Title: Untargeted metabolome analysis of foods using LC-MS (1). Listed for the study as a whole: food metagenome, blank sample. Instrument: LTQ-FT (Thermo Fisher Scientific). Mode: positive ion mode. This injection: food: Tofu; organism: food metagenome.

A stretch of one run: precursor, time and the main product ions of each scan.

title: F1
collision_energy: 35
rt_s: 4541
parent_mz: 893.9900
data:
  337.4111: 98
  373.8878: 123
  405.4151: 336
  423.3264: 1000
  441.3060: 270
  563.5309: 218
  567.2032: 549
  581.4140: 827
  585.2399: 337
  599.2319: 96
  724.8975: 372
  725.5023: 611
  742.0442: 144
  742.9173: 674
  761.1844: 285
  822.3434: 188
  875.1045: 423
  876.4901: 417

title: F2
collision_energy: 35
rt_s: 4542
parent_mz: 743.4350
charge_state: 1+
data:
  379.4680: 57
  405.3077: 141
  567.2321: 63
  571.3691: 258
  581.5060: 348
  599.3978: 1000
  677.8026: 325
  725.5440: 677

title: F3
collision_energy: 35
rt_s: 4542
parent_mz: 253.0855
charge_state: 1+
data:
  112.8557: 54
  128.9932: 116
  133.1578: 76
  146.9155: 41
  150.9478: 1000
  159.0831: 42
  169.0907: 62
  176.9510: 44
  179.2141: 70
  197.1844: 46
  207.2287: 43
  210.9047: 109
  217.1452: 183
  225.1416: 181
  226.1079: 71
  235.1550: 946
  238.1520: 334
  239.1743: 46

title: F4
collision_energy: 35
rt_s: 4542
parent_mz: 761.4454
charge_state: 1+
data:
  268.3238: 651
  285.2082: 544
  374.4293: 498
  395.9339: 394
  469.3068: 206
  523.4172: 421
  550.6795: 1000
  617.2711: 528
  627.3514: 985
  640.3334: 602
  681.3207: 254
  713.4850: 510
  743.2866: 257

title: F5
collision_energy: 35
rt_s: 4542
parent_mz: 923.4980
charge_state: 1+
data:
  423.7821: 347
  424.3896: 786
  535.4919: 437
  550.3577: 329
  566.5867: 1000
  567.4799: 896
  568.4006: 448
  581.7393: 389
  582.5101: 591
  599.4525: 373
  725.3821: 352
  726.2192: 792
  744.1852: 706
  826.2819: 272
  846.6342: 643
  851.1428: 582
  883.0159: 455
  890.3846: 319

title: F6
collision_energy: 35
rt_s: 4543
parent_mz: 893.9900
data:
  296.7301: 113
  405.1265: 285
  423.4321: 1000
  441.1965: 336
  479.0627: 102
  567.0961: 354
  581.5127: 686
  585.0813: 267
  599.2432: 250
  631.2016: 147
  717.4847: 133
  724.6743: 342
  725.2999: 321
  743.0907: 108
  761.2220: 298
  857.5434: 617
  875.8644: 335
  876.5946: 276

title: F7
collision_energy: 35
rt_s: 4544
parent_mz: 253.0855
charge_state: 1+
data:
  125.0636: 57
  129.1421: 124
  135.0058: 48
  141.0661: 35
  150.9636: 1000
  151.9890: 52
  157.1124: 35
  175.2101: 61
  195.1618: 34
  197.0520: 98
  207.1066: 100
  211.2547: 36
  217.2224: 189
  225.1737: 86
  235.0169: 578
  238.0917: 228
  239.0987: 59

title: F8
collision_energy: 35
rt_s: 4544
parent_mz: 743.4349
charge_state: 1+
data:
  251.2138: 38
  358.9385: 148
  375.3027: 99
  405.3931: 67
  423.0562: 143
  581.5822: 57
  599.3448: 1000
  602.4772: 49
  611.8045: 85
  620.2090: 169
  651.0583: 69
  654.4227: 139
  665.4711: 111
  685.6861: 63
  700.3588: 51
  707.2980: 298
  724.7398: 82
  725.4214: 205

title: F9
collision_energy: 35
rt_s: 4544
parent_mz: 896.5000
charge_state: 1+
data:
  464.0292: 826
  553.9225: 872
  606.1242: 562
  627.1989: 221
  698.7779: 215
  767.6184: 169
  779.9939: 1000
  858.2979: 545
  860.3093: 479
  878.6613: 170

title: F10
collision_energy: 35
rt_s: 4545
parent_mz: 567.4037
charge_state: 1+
data:
  302.0910: 207
  373.3038: 107
  379.4213: 240
  393.4259: 167
  418.1562: 109
  423.3559: 1000
  463.4453: 71
  479.4470: 196
  484.2206: 135
  484.8942: 152
  503.0131: 96
  507.3000: 76
  509.1818: 164
  511.0532: 168
  530.9850: 175
  549.3147: 535
  550.1835: 108
  550.9042: 123

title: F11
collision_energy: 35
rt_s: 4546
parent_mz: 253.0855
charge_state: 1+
data:
  118.9362: 60
  129.0185: 110
  139.1412: 75
  146.8219: 111
  151.0338: 1000
  151.9846: 70
  157.1124: 55
  177.1792: 65
  183.0372: 56
  185.0049: 66
  193.1618: 54
  195.0470: 96
  197.1912: 123
  210.8039: 51
  217.1628: 285
  225.1781: 447
  235.1832: 592
  238.0790: 358

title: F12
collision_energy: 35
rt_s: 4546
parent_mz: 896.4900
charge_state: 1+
data:
  315.3262: 316
  398.4604: 467
  410.3093: 164
  532.2903: 426
  582.6371: 164
  676.6550: 301
  695.2774: 383
  705.7185: 194
  749.2879: 149
  805.7054: 666
  816.6205: 271
  818.5900: 579
  852.0602: 448
  859.8795: 376
  878.8525: 1000

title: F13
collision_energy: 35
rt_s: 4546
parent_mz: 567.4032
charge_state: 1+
data:
  192.8591: 261
  237.0973: 93
  407.8526: 387
  423.3966: 175
  437.0428: 187
  491.9436: 387
  495.1550: 151
  499.1799: 127
  515.9756: 583
  531.1336: 129
  558.9026: 1000

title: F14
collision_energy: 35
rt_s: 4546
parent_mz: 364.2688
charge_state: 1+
data:
  108.9797: 151
  126.8777: 79
  137.0959: 89
  162.8818: 132
  185.1564: 66
  186.9181: 97
  219.1886: 258
  277.2043: 65
  279.0439: 101
  282.9562: 92
  301.0570: 107
  306.1308: 76
  318.1634: 234
  319.3555: 113
  328.0742: 430
  329.1627: 72
  345.8579: 1000
  347.3618: 273

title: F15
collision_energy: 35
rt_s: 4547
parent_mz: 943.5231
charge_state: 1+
data:
  405.2522: 96
  414.7671: 270
  582.2750: 313
  617.6310: 104
  781.2390: 110
  847.7993: 214
  896.6187: 1000
  898.3522: 308

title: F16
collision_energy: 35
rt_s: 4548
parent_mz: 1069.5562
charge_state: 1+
data:
  350.9281: 324
  416.0027: 95
  441.4076: 140
  816.3130: 445
  819.6011: 1000
  974.8877: 548

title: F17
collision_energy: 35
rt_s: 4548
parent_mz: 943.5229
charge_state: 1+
data:
  398.8217: 499
  405.2986: 497
  505.2141: 1000
  527.1229: 275
  800.8868: 384
  905.1264: 637

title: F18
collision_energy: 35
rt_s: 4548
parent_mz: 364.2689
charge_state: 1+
data:
  109.1119: 170
  113.1177: 90
  139.1099: 94
  146.9087: 182
  165.0343: 125
  168.9239: 174
  195.0876: 91
  203.0910: 344
  219.1557: 125
  263.2137: 174
  277.2368: 128
  295.2074: 86
  310.2014: 194
  320.7609: 168
  328.3324: 290
  345.3287: 290
  346.3082: 1000
  347.1854: 193

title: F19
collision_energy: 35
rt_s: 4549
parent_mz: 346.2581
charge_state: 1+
data:
  123.0581: 189
  206.8531: 339
  211.0847: 290
  235.1060: 217
  253.2226: 215
  262.1868: 176
  264.2165: 438
  266.2985: 233
  275.0718: 986
  285.2487: 208
  293.1855: 763
  297.0645: 642
  302.3548: 191
  311.2439: 278
  315.2403: 489
  328.1732: 1000
  328.9027: 703
  339.8168: 320

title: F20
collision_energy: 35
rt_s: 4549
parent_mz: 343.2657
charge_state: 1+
data:
  325.2416: 1000

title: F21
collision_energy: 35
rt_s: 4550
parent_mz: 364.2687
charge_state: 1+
data:
  108.9841: 124
  137.0645: 71
  141.1120: 97
  159.0948: 66
  195.2429: 72
  233.0036: 173
  234.0948: 64
  240.9729: 149
  291.2673: 66
  295.2189: 99
  295.9999: 82
  315.2831: 129
  320.3538: 112
  323.1185: 187
  328.1650: 268
  328.9327: 136
  346.3517: 1000
  347.2867: 97

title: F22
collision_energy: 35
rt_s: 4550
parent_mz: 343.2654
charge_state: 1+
data:
  325.2574: 1000

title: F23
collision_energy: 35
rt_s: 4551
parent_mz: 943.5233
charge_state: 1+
data:
  420.7015: 659
  515.7001: 816
  782.5270: 242
  797.0119: 1000
  849.4474: 331
  885.4972: 751

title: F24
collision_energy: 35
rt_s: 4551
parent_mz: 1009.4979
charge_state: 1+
data:
  314.1046: 360
  523.2332: 677
  671.6246: 665
  846.2888: 411
  863.5739: 652
  906.8663: 580
  921.6514: 295
  924.0642: 1000
  965.2372: 389
  990.4712: 749
  991.4789: 264

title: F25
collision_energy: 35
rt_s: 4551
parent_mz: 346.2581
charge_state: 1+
data:
  121.8876: 85
  149.1176: 97
  203.9348: 89
  209.1098: 148
  210.9867: 215
  221.1561: 88
  224.8321: 101
  241.2063: 97
  251.0922: 181
  253.2543: 111
  257.2824: 87
  269.2332: 90
  275.2816: 396
  293.3229: 466
  298.3381: 327
  311.1564: 110
  328.1083: 1000
  329.2367: 484

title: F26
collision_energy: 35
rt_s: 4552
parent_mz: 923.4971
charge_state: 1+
data:
  266.1259: 49
  299.1019: 106
  313.2225: 56
  405.0595: 136
  423.4526: 582
  459.4385: 67
  469.3051: 173
  567.1385: 183
  579.6724: 49
  581.3560: 236
  585.1457: 234
  599.4582: 160
  617.5234: 72
  657.3811: 38
  689.4401: 65
  725.2009: 1000
  742.8804: 207
  905.0889: 248

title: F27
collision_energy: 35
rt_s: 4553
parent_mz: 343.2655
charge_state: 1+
data:
  325.2465: 1000

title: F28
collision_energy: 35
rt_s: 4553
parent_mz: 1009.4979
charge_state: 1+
data:
  276.9396: 331
  965.7629: 1000
  970.9778: 299
  973.3015: 374
  974.0065: 269
  978.8899: 210
  988.8530: 931
  991.2861: 172

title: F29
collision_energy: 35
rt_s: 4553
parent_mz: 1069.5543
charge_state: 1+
data:
  973.8687: 1000

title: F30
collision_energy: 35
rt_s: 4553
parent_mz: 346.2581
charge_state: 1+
data:
  166.9691: 77
  172.8857: 115
  183.1893: 82
  199.8409: 89
  211.1227: 128
  225.1366: 122
  234.9796: 243
  239.1342: 214
  267.3190: 92
  275.2795: 635
  291.1827: 92
  293.1650: 552
  297.0881: 253
  310.2521: 447
  311.0303: 407
  327.3250: 146
  328.2838: 1000
  329.2065: 500

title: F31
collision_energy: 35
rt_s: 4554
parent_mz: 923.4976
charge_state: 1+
data:
  423.4214: 1000
  548.8945: 93
  567.3793: 249
  581.3080: 374
  590.0544: 135
  599.4273: 165
  659.9578: 149
  724.9869: 614
  741.8214: 94
  742.8015: 65
  745.8367: 60
  781.5202: 299
  798.4537: 103
  905.6473: 221

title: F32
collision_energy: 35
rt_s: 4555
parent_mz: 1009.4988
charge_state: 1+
data:
  369.1742: 188
  635.2263: 261
  961.9834: 303
  969.0938: 1000
  973.4713: 329
  990.4526: 198
  991.6353: 198

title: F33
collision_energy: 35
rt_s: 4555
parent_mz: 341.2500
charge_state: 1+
data:
  231.1079: 32
  247.1868: 43
  323.3149: 1000

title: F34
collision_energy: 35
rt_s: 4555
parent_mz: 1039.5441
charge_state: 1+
data:
  293.9488: 227
  474.2632: 743
  479.9164: 324
  730.4327: 228
  921.6685: 654
  945.8146: 754
  1015.5481: 155
  1018.1099: 1000

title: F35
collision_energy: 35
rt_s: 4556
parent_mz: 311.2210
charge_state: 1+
data:
  211.1446: 59
  238.9359: 44
  275.1485: 188
  293.2434: 1000

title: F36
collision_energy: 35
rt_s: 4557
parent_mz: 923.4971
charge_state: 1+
data:
  353.1538: 76
  405.1800: 60
  423.4085: 1000
  567.1392: 355
  581.4514: 957
  599.5128: 139
  609.4810: 113
  611.2185: 91
  613.4977: 132
  621.0836: 70
  725.2126: 754
  743.2629: 436
  763.5259: 91
  785.3749: 242
  850.8688: 123
  888.2937: 82
  905.1932: 409
  909.7936: 873

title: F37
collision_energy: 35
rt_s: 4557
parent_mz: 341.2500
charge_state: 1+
data:
  295.0527: 31
  305.2847: 44
  323.2283: 1000

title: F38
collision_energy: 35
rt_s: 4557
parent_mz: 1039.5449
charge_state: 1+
data:
  345.1985: 1000
  517.2685: 377
  567.7285: 860
  575.5574: 351

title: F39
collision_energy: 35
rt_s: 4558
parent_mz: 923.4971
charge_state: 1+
data:
  379.4424: 123
  385.6619: 478
  404.8297: 143
  423.3721: 580
  567.1759: 143
  567.9308: 264
  582.3300: 1000
  585.7939: 203
  682.5356: 85
  717.7591: 118
  720.1885: 250
  726.2411: 602
  744.4014: 415
  806.2834: 173
  809.7995: 233
  826.4821: 63
  858.4000: 451
  871.8815: 79

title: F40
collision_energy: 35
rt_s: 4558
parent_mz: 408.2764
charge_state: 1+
data:
  181.1570: 55
  197.1431: 41
  273.1466: 33
  279.2529: 100
  280.2449: 41
  307.1629: 38
  323.3732: 136
  341.0918: 225
  348.2498: 92
  355.2560: 302
  358.8119: 55
  373.0572: 62
  390.3752: 1000
  391.0449: 339

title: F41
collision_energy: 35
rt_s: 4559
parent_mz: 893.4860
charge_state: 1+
data:
  423.3583: 351
  505.6057: 292
  567.0573: 1000
  698.8286: 646
  720.8803: 177
  779.4501: 482
  824.5746: 287
  829.0159: 806
  849.5214: 248
  874.4282: 307

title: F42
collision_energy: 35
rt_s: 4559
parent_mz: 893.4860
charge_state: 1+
data:
  269.3168: 202
  621.5589: 287
  689.4194: 79
  726.0252: 214
  749.7192: 179
  780.5307: 107
  798.8486: 99
  833.5306: 132
  850.5195: 146
  858.4962: 465
  864.5331: 396
  876.4423: 1000

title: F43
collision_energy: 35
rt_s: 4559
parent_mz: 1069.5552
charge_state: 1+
data:
  585.4797: 328
  863.4640: 70
  872.8210: 178
  906.5363: 448
  988.2228: 95
  1025.2202: 120
  1039.1979: 99
  1050.7544: 1000

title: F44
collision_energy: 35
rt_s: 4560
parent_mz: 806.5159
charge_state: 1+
data:
  414.2914: 108
  463.2456: 225
  527.1170: 273
  570.8146: 403
  612.3766: 234
  616.8769: 161
  629.6857: 699
  630.5577: 123
  644.3875: 169
  647.5764: 151
  649.4330: 129
  670.2936: 497
  706.3940: 124
  725.5728: 543
  734.6968: 160
  770.3312: 216
  788.4250: 1000
  789.3029: 665

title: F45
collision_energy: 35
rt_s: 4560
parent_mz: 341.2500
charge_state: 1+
data:
  247.1879: 32
  323.3571: 1000

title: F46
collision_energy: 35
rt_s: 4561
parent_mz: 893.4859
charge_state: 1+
data:
  447.3719: 233
  593.0944: 544
  599.6161: 267
  678.5197: 710
  757.7347: 150
  772.4012: 133
  816.1378: 233
  853.4147: 154
  875.1755: 1000

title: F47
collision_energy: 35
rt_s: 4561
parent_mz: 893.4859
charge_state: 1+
data:
  442.7841: 426
  515.8170: 396
  524.5143: 789
  574.3862: 447
  688.8244: 1000
  790.0733: 360
  844.2621: 501
  875.7504: 168
  876.4733: 482
  877.3430: 236

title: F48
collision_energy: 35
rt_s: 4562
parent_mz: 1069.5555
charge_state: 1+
data:
  316.2263: 290
  389.2222: 261
  760.2432: 353
  972.6611: 1000
  1033.7561: 648
  1041.6310: 556
  1050.7676: 981

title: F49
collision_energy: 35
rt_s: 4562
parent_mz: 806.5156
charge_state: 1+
data:
  353.9438: 142
  507.2992: 140
  630.2932: 79
  639.0769: 136
  652.9379: 57
  664.1964: 138
  670.2027: 385
  672.0721: 68
  743.1932: 177
  751.7839: 82
  752.5058: 143
  760.4377: 139
  769.7839: 161
  770.5220: 340
  782.3055: 107
  787.9965: 1000
  788.6541: 323
  789.4673: 131

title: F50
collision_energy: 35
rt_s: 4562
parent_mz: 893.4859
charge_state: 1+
data:
  269.2137: 291
  402.3203: 433
  623.3491: 252
  706.5543: 357
  737.6546: 1000
  759.3755: 481
  868.9517: 421
  876.8705: 666
  877.5340: 193

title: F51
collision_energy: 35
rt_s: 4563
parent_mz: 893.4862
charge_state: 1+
data:
  637.3987: 190
  679.4262: 374
  748.0944: 355
  831.4615: 182
  832.4969: 427
  849.3777: 119
  851.6323: 166
  858.0809: 646
  874.3965: 166
  876.1171: 1000

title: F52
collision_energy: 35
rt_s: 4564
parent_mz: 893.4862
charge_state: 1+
data:
  523.7236: 130
  547.6533: 242
  566.7761: 113
  669.8073: 139
  746.4417: 136
  802.3538: 240
  844.4617: 115
  845.6186: 74
  856.1686: 243
  873.1208: 301
  875.5724: 753
  876.6093: 1000

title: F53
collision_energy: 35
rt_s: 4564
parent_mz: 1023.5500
data:
  556.9100: 605
  565.9060: 133
  679.0388: 169
  836.8967: 238
  891.0657: 498
  962.0996: 130
  979.0559: 153
  982.5037: 1000
  1005.6501: 295

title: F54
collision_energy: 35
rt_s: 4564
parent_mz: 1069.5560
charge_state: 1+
data:
  546.4740: 385
  721.3956: 239
  845.1464: 454
  887.2185: 321
  950.5459: 458
  971.1306: 696
  991.6315: 958
  1051.5116: 1000

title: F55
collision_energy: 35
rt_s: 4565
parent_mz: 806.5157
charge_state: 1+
data:
  330.1635: 181
  359.3741: 51
  630.4574: 222
  670.5505: 267
  687.6563: 96
  752.3969: 347
  770.3581: 358
  776.0835: 54
  788.2365: 1000
  789.0782: 253

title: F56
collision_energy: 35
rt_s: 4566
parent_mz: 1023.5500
data:
  702.5035: 268
  860.8046: 1000
  979.5586: 893
  1005.1133: 311

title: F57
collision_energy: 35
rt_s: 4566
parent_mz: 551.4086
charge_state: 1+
data:
  368.2059: 32
  407.3420: 1000
  532.8553: 80

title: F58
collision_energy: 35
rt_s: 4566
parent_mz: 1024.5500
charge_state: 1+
data:
  307.7927: 571
  482.9126: 306
  506.8628: 346
  583.3452: 485
  745.8119: 644
  909.5444: 1000

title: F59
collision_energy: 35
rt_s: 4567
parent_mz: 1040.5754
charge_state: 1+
data:
  367.4396: 181
  392.8709: 585
  529.6918: 569
  592.7751: 296
  790.6970: 201
  813.4181: 303
  817.6954: 219
  847.2233: 1000
  871.1268: 510
  895.7794: 872
  937.9562: 719
  951.4922: 353
  962.7216: 623
  1022.5101: 205
  1023.2618: 686

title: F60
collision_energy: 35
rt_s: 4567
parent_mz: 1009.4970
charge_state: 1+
data:
  492.7012: 488
  535.2556: 1000
  698.4331: 964
  804.0822: 981
  869.4579: 282
  880.3182: 804
  973.8025: 581

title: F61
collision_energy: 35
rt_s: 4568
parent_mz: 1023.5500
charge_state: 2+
data:
  1877.3304: 73
  1898.0331: 99
  1921.2089: 105
  1926.0885: 63
  1934.7228: 46
  1941.5959: 284
  1951.8268: 194
  1955.2296: 78
  1981.2247: 217
  1983.2478: 1000
  1986.6603: 31
  1988.8533: 55
  1992.2982: 104
  1996.2096: 142

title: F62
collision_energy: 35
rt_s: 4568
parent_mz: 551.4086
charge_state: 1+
data:
  167.1325: 191
  177.0569: 267
  272.1191: 405
  281.0682: 871
  369.2886: 244
  385.3365: 271
  406.8856: 818
  417.5011: 159
  435.5253: 177
  481.2983: 165
  489.7783: 166
  491.2303: 245
  493.2659: 219
  504.7711: 524
  520.3385: 208
  532.5938: 444
  533.6158: 1000
  542.5344: 167

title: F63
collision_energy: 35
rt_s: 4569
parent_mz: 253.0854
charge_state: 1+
data:
  77.9690: 38
  129.0362: 41
  138.9814: 58
  140.9427: 45
  150.9974: 1000
  166.9082: 39
  169.1891: 46
  174.8467: 106
  184.8439: 64
  189.0455: 62
  191.2049: 87
  197.2353: 40
  211.2580: 119
  217.2170: 54
  225.0804: 231
  235.0254: 673
  238.0908: 333
  251.0780: 85

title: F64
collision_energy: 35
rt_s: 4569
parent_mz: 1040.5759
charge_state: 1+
data:
  670.2957: 1000
  713.3793: 692
  911.5754: 168
  1003.9700: 503
  1004.7572: 747
  1008.3083: 180

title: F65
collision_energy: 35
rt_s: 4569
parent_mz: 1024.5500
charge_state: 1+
data:
  554.9352: 1000
  697.3810: 570
  878.3812: 300
  962.4194: 220
  988.0400: 665

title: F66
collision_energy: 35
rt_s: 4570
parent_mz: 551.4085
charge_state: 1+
data:
  229.1808: 32
  407.4554: 1000
  533.0912: 43

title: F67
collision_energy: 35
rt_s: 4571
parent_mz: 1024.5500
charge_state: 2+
data:
  1752.4125: 48
  1864.7253: 70
  1866.0520: 271
  1868.3468: 96
  1874.7155: 87
  1880.4510: 127
  1899.5016: 862
  1930.4965: 705
  1935.8229: 169
  1954.5979: 194
  1955.9960: 69
  1959.1478: 72
  1973.1378: 103
  1974.4435: 337
  1982.8636: 234
  1991.7128: 52
  1993.0608: 1000
  1995.2072: 147

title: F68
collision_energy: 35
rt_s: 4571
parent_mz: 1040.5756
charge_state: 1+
data:
  496.4882: 315
  856.8577: 444
  895.6101: 1000
  940.5226: 271

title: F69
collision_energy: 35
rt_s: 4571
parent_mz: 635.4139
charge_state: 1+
data:
  248.9482: 83
  313.1087: 83
  384.3279: 133
  385.4641: 92
  477.0740: 104
  487.4581: 151
  499.8544: 65
  503.4858: 85
  529.2842: 60
  549.6731: 101
  572.7612: 146
  574.0754: 87
  585.2764: 196
  588.9153: 248
  599.3373: 732
  615.8409: 312
  616.9874: 1000
  618.0320: 61

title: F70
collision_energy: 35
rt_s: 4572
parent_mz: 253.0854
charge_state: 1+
data:
  128.9185: 102
  151.0972: 1000
  152.0428: 199
  165.1540: 81
  167.1130: 112
  168.8422: 55
  177.0786: 50
  179.0066: 97
  181.0670: 86
  193.1388: 46
  197.2327: 67
  207.1864: 101
  211.0731: 118
  217.0892: 301
  224.9372: 186
  235.1169: 821
  238.1752: 275
  239.1231: 103

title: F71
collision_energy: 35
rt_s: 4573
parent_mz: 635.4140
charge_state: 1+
data:
  266.0376: 69
  353.3099: 193
  376.7303: 206
  383.4620: 248
  405.1486: 173
  422.9418: 321
  441.4778: 217
  451.2365: 445
  461.4796: 184
  466.3928: 76
  494.4906: 263
  506.9874: 82
  568.2827: 89
  575.4061: 281
  599.0269: 703
  606.1998: 141
  616.9453: 1000
  617.6180: 841

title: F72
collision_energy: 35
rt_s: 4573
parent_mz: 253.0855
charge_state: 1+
data:
  102.9337: 48
  121.1391: 46
  123.0234: 111
  128.9575: 67
  135.0713: 37
  136.9647: 39
  151.0076: 1000
  159.1460: 83
  167.1648: 63
  169.0118: 198
  177.1047: 95
  185.0110: 123
  193.2193: 32
  217.2086: 73
  225.2258: 178
  235.2106: 815
  238.0040: 178
  251.2859: 47

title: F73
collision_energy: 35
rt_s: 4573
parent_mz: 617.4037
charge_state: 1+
data:
  217.2213: 57
  337.1282: 62
  381.4156: 106
  423.3807: 102
  492.3063: 192
  493.3236: 80
  494.2534: 96
  519.6542: 174
  520.4765: 158
  521.6522: 98
  556.4495: 169
  557.5693: 142
  570.9997: 103
  579.1295: 203
  580.7959: 146
  585.4061: 314
  598.6442: 240
  599.4808: 1000

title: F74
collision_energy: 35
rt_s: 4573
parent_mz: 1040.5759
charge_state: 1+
data:
  329.1203: 381
  575.6057: 549
  689.3170: 1000
  1023.7737: 860
